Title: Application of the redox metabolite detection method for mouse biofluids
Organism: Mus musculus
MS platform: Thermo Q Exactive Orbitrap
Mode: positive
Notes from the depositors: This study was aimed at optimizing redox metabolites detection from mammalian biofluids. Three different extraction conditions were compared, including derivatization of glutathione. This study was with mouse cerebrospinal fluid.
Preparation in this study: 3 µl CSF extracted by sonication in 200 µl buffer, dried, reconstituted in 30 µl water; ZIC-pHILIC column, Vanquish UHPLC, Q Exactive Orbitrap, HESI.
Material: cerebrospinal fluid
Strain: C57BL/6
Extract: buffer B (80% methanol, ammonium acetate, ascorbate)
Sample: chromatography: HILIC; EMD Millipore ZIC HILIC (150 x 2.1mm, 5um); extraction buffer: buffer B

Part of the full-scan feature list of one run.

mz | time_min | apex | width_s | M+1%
306.851 | 11.85 | 2.8e4 | 11 | -
202.997 | 11.85 | 2.8e4 | 15 | -
144.934 | 11.85 | 2.2e4 | 9 | -
118.068 | 11.85 | 1.8e4 | 11 | -
120.089 | 11.85 | 1.6e4 | 28 | -
338.923 | 11.85 | 1.5e4 | 9 | -
293.174 | 11.85 | 1.5e4 | 13 | -
204.913 | 11.89 | 7.6e4 | 18 | -
260.001 | 11.89 | 7.2e4 | 20 | -
284.869 | 11.89 | 5.5e4 | 13 | -
244.023 | 11.89 | 4.3e4 | 18 | -
183.965 | 11.89 | 4.1e4 | 13 | -
198.896 | 11.89 | 4.0e4 | 20 | -
223.945 | 11.89 | 3.7e4 | 18 | -
382.837 | 11.89 | 3.4e4 | 11 | -
217.941 | 11.89 | 2.9e4 | 13 | -
127.075 | 11.89 | 2.8e4 | 57 | -
166.071 | 11.89 | 2.5e4 | 9 | -
304.860 | 11.89 | 2.5e4 | 11 | -
539.162 | 11.89 | 2.4e4 | 18 | -
211.169 | 11.89 | 2.4e4 | 46 | -
278.861 | 11.89 | 2.2e4 | 9 | -
206.067 | 11.89 | 2.0e4 | 9 | -
239.922 | 11.93 | 6.6e4 | 18 | -
240.956 | 11.93 | 6.5e4 | 18 | -
224.979 | 11.93 | 6.2e4 | 18 | -
238.888 | 11.93 | 4.6e4 | 20 | -
236.985 | 11.93 | 4.3e4 | 13 | -
180.087 | 11.93 | 3.9e4 | 59 | -
199.930 | 11.93 | 3.1e4 | 7 | -
111.117 | 11.93 | 2.6e4 | 70 | -
222.911 | 11.93 | 2.4e4 | 15 | -
252.159 | 11.93 | 1.8e4 | 9 | -
220.887 | 11.93 | 1.7e4 | 18 | -
220.199 | 11.93 | 1.7e4 | 15 | -
166.916 | 11.93 | 1.5e4 | 9 | -
760.218 | 11.93 | 1.5e4 | 9 | -
686.199 | 11.96 | 2.2e4 | 20 | -
188.129 | 11.96 | 2.1e4 | 53 | -
79.021 | 11.96 | 2.0e4 | 15 | -
